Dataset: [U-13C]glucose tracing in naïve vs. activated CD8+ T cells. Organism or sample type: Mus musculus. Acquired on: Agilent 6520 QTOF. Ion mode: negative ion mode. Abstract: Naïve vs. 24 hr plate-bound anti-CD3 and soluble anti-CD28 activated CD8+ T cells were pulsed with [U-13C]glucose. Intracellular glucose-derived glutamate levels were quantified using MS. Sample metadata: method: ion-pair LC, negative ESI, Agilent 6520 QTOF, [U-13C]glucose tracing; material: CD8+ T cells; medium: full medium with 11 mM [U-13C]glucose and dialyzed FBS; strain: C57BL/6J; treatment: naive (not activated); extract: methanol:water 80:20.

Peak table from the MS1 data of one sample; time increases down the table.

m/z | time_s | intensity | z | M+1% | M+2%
1123.773 | 368 | 1.7e3 | - | - | -
1326.732 | 368 | 1.6e3 | - | - | -
924.323 | 368 | 1.5e3 | 2 | 142 | -
958.318 | 368 | 1.5e3 | - | - | -
788.349 | 368 | 1.2e3 | - | - | -
1230.269 | 368 | 1.2e3 | - | - | -
511.891 | 368 | 1.2e3 | - | - | -
1264.261 | 368 | 1.1e3 | - | - | -
1162.791 | 368 | 1.3e3 | - | - | -
1059.796 | 368 | 3.2e3 | - | - | -
788.846 | 368 | 2.1e3 | - | - | -
386.940 | 368 | 2.0e3 | - | - | -
1128.785 | 368 | 1.6e3 | - | - | -
1292.739 | 368 | 1.3e3 | - | - | -
1462.706 | 368 | 1.1e3 | - | - | -
754.853 | 368 | 1.9e3 | - | - | -
856.834 | 369 | 2.4e3 | - | - | -
890.335 | 369 | 1.6e3 | 2 | 143 | -
1264.762 | 369 | 1.3e3 | - | - | -
248.053 | 369 | 3.1e3 | - | - | -
609.975 | 369 | 2.3e3 | - | - | -
180.066 | 369 | 2.2e3 | - | - | -
677.961 | 369 | 2.1e3 | - | - | -
745.946 | 369 | 2.1e3 | - | - | -
958.814 | 369 | 2.0e3 | - | - | -
541.985 | 369 | 2.0e3 | - | - | -
384.030 | 369 | 1.8e3 | - | - | -
406.010 | 369 | 1.5e3 | - | - | -
881.923 | 369 | 1.5e3 | - | - | -
473.998 | 369 | 1.8e3 | - | - | -
316.042 | 370 | 2.0e3 | - | - | -
813.934 | 370 | 1.6e3 | - | - | -
690.885 | 370 | 1.2e3 | - | - | -
318.953 | 370 | 2.2e3 | - | - | -
1026.306 | 370 | 1.4e3 | - | - | -
1094.293 | 370 | 1.3e3 | 2 | 108 | -
1162.283 | 370 | 1.3e3 | 2 | 128 | -
905.380 | 370 | 1.1e3 | - | - | -
181.976 | 370 | 2.1e3 | - | - | -
1196.275 | 370 | 1.3e3 | 2 | 118 | -
1161.778 | 371 | 2.9e3 | 1 | 56 | -
1263.760 | 371 | 2.1e3 | - | - | -
1331.747 | 371 | 2.0e3 | 1 | 64 | 53
1060.797 | 371 | 1.7e3 | - | - | -
851.830 | 371 | 1.5e3 | - | - | -
1230.771 | 371 | 1.4e3 | - | - | -
715.854 | 371 | 1.4e3 | - | - | -
1501.715 | 371 | 1.2e3 | - | - | -
754.360 | 371 | 1.2e3 | - | - | -
1473.753 | 371 | 1.1e3 | - | - | -
1303.771 | 371 | 1.3e3 | - | - | -
1127.784 | 371 | 2.7e3 | - | - | -
1195.771 | 371 | 2.6e3 | 1 | 59 | 42
726.877 | 371 | 2.4e3 | - | - | -
794.864 | 371 | 2.3e3 | - | - | -
1297.753 | 371 | 2.1e3 | 1 | 67 | -
895.846 | 371 | 2.1e3 | - | - | -
1399.734 | 371 | 1.7e3 | 1 | 68 | 57
725.371 | 371 | 1.6e3 | - | - | -
1288.094 | 371 | 1.1e3 | - | - | -
1229.765 | 371 | 2.4e3 | - | - | -
1506.729 | 371 | 1.8e3 | 1 | 40 | -
1365.740 | 371 | 1.7e3 | 1 | 73 | -
1535.710 | 371 | 1.2e3 | 1 | 67 | 62
997.328 | 372 | 3.1e3 | - | - | -
1359.418 | 372 | 1.2e3 | 1 | 33 | -
1291.769 | 372 | 1.2e3 | - | - | -
1133.300 | 372 | 2.6e3 | - | - | -
1099.308 | 372 | 2.6e3 | - | - | -
658.889 | 372 | 2.4e3 | - | - | -
1201.286 | 372 | 2.3e3 | - | - | -
690.880 | 372 | 1.5e3 | - | - | -
1467.722 | 372 | 1.4e3 | - | - | -
1099.809 | 372 | 1.4e3 | - | - | -
1427.406 | 372 | 1.1e3 | - | - | -
1087.474 | 372 | 1.1e3 | - | - | -
114.990 | 372 | 2.3e3 | - | - | -
1433.729 | 372 | 1.6e3 | 1 | 68 | -
1174.779 | 372 | 1.4e3 | - | - | -
1370.755 | 373 | 3.1e3 | - | - | -
1031.322 | 373 | 3.0e3 | - | - | -
1178.123 | 373 | 1.7e3 | - | - | -
1201.113 | 373 | 1.4e3 | - | - | -
1291.436 | 373 | 1.4e3 | - | - | -
822.343 | 373 | 1.2e3 | - | - | -
1507.238 | 373 | 1.1e3 | - | - | -
1541.218 | 373 | 1.1e3 | - | - | -
963.333 | 373 | 3.5e3 | - | - | -
1438.742 | 373 | 2.9e3 | 1 | 35 | -
1235.285 | 373 | 2.2e3 | - | - | -
862.851 | 373 | 1.7e3 | - | - | -
1155.464 | 373 | 1.3e3 | - | - | -
1223.784 | 373 | 1.3e3 | - | - | -
1473.739 | 373 | 1.1e3 | 1 | 37 | -
1269.432 | 373 | 1.1e3 | 3 | 194 | -
522.914 | 373 | 2.8e3 | - | - | -
1269.273 | 373 | 2.3e3 | 2 | 92 | -
1371.261 | 373 | 1.7e3 | 1 | 25 | -
1439.252 | 373 | 1.5e3 | - | - | -
759.869 | 373 | 1.3e3 | - | - | -
1133.125 | 373 | 1.3e3 | - | - | -
1382.084 | 373 | 1.2e3 | - | - | -
590.902 | 374 | 3.3e3 | 1 | 15 | -
1310.753 | 374 | 1.2e3 | - | - | -
1197.441 | 374 | 1.1e3 | 1 | 49 | -
793.363 | 374 | 3.6e3 | - | - | -
1065.315 | 374 | 2.9e3 | - | - | -
1167.299 | 374 | 2.5e3 | - | - | -
1540.722 | 374 | 2.4e3 | - | - | -
1269.101 | 374 | 1.4e3 | - | - | -
1230.760 | 374 | 1.2e3 | - | - | -
1242.768 | 374 | 1.1e3 | - | - | -
181.090 | 374 | 1.1e3 | - | - | -
1110.134 | 374 | 1.1e3 | - | - | -
1359.419 | 374 | 1.1e3 | - | - | -
454.927 | 374 | 2.6e3 | - | - | -
1337.763 | 374 | 1.8e3 | - | - | -
1246.110 | 374 | 1.6e3 | - | - | -
1314.099 | 374 | 1.4e3 | - | - | -
1473.228 | 374 | 1.4e3 | - | - | -
1235.785 | 374 | 1.2e3 | - | - | -
1472.735 | 374 | 3.2e3 | - | - | -
1223.447 | 374 | 1.7e3 | - | - | -
895.345 | 375 | 3.5e3 | - | - | -
856.834 | 375 | 2.0e3 | - | - | -
1405.247 | 375 | 1.8e3 | - | - | -
963.832 | 375 | 1.7e3 | - | - | -
1337.261 | 375 | 2.0e3 | 1 | 34 | -
1094.793 | 375 | 1.5e3 | - | - | -
1337.094 | 375 | 1.2e3 | - | - | -
958.820 | 375 | 1.7e3 | - | - | -
1303.277 | 375 | 2.0e3 | - | - | -
1128.289 | 376 | 1.3e3 | 2 | 95 | -
454.933 | 376 | 2.0e3 | - | - | -
1400.244 | 377 | 1.1e3 | - | - | -
1314.433 | 377 | 1.1e3 | - | - | -
895.366 | 377 | 3.3e3 | 1 | 20 | -
963.852 | 377 | 2.0e3 | - | - | -
895.867 | 377 | 1.7e3 | - | - | -
924.344 | 377 | 1.5e3 | - | - | -
1473.775 | 377 | 1.2e3 | - | - | -
1201.309 | 378 | 2.2e3 | - | - | -
1099.331 | 378 | 2.2e3 | 2 | 68 | -
1337.808 | 378 | 1.9e3 | - | - | -
1405.791 | 378 | 1.8e3 | - | - | -
250.025 | 378 | 1.7e3 | - | - | -
1167.824 | 378 | 1.7e3 | - | - | -
1405.269 | 378 | 1.7e3 | - | - | -
1031.852 | 378 | 1.6e3 | - | - | -
992.331 | 378 | 1.5e3 | - | - | -
114.054 | 378 | 1.1e3 | - | - | -
963.352 | 378 | 3.2e3 | - | - | -
318.014 | 378 | 3.1e3 | - | - | -
997.348 | 378 | 3.0e3 | - | - | -
182.042 | 378 | 2.7e3 | - | - | -
1065.329 | 378 | 2.4e3 | - | - | -
998.890 | 378 | 1.3e3 | 1 | 34 | -
1235.818 | 378 | 1.1e3 | - | - | -
967.004 | 378 | 2.6e3 | - | - | -
822.359 | 378 | 1.3e3 | - | - | -
1031.342 | 378 | 2.7e3 | - | - | -
1303.299 | 378 | 1.3e3 | 1 | 48 | -
1060.319 | 378 | 1.2e3 | 1 | 70 | -
1298.263 | 378 | 1.1e3 | - | - | -
1026.317 | 378 | 1.3e3 | - | - | -
955.972 | 379 | 1.4e3 | - | - | -
988.809 | 379 | 1.2e3 | - | - | -
1230.282 | 379 | 1.2e3 | - | - | -
992.818 | 379 | 1.3e3 | - | - | -
719.858 | 379 | 1.5e3 | - | - | -
240.928 | 379 | 1.7e3 | - | - | -
784.830 | 380 | 2.2e3 | - | - | -
958.818 | 380 | 1.5e3 | - | - | -
856.340 | 380 | 1.5e3 | 2 | 107 | -
924.822 | 380 | 1.4e3 | - | - | -
890.332 | 380 | 1.3e3 | 2 | 132 | -
250.962 | 380 | 1.6e3 | - | - | -
1162.780 | 380 | 1.1e3 | - | - | -
1197.439 | 380 | 1.1e3 | - | - | -
827.864 | 380 | 1.7e3 | - | - | -
1026.802 | 380 | 1.4e3 | - | - | -
759.868 | 380 | 1.3e3 | - | - | -
1264.757 | 380 | 1.2e3 | - | - | -
827.857 | 380 | 1.6e3 | - | - | -
930.839 | 380 | 1.6e3 | - | - | -
822.844 | 380 | 1.6e3 | - | - | -
862.852 | 381 | 1.7e3 | - | - | -
1473.232 | 381 | 1.4e3 | - | - | -
725.373 | 381 | 1.4e3 | - | - | -
1230.775 | 381 | 1.1e3 | - | - | -
1065.812 | 381 | 2.9e3 | - | - | -
1269.265 | 381 | 2.3e3 | 2 | 96 | -
1540.722 | 381 | 1.7e3 | - | - | -
1099.808 | 381 | 1.6e3 | - | - | -
1246.115 | 381 | 1.2e3 | 3 | 138 | -
1201.113 | 381 | 1.1e3 | - | - | -
1359.423 | 381 | 1.1e3 | 1 | 52 | -
1472.732 | 381 | 2.9e3 | 1 | 56 | -
759.368 | 381 | 2.5e3 | - | - | -
1303.271 | 381 | 2.2e3 | - | - | -
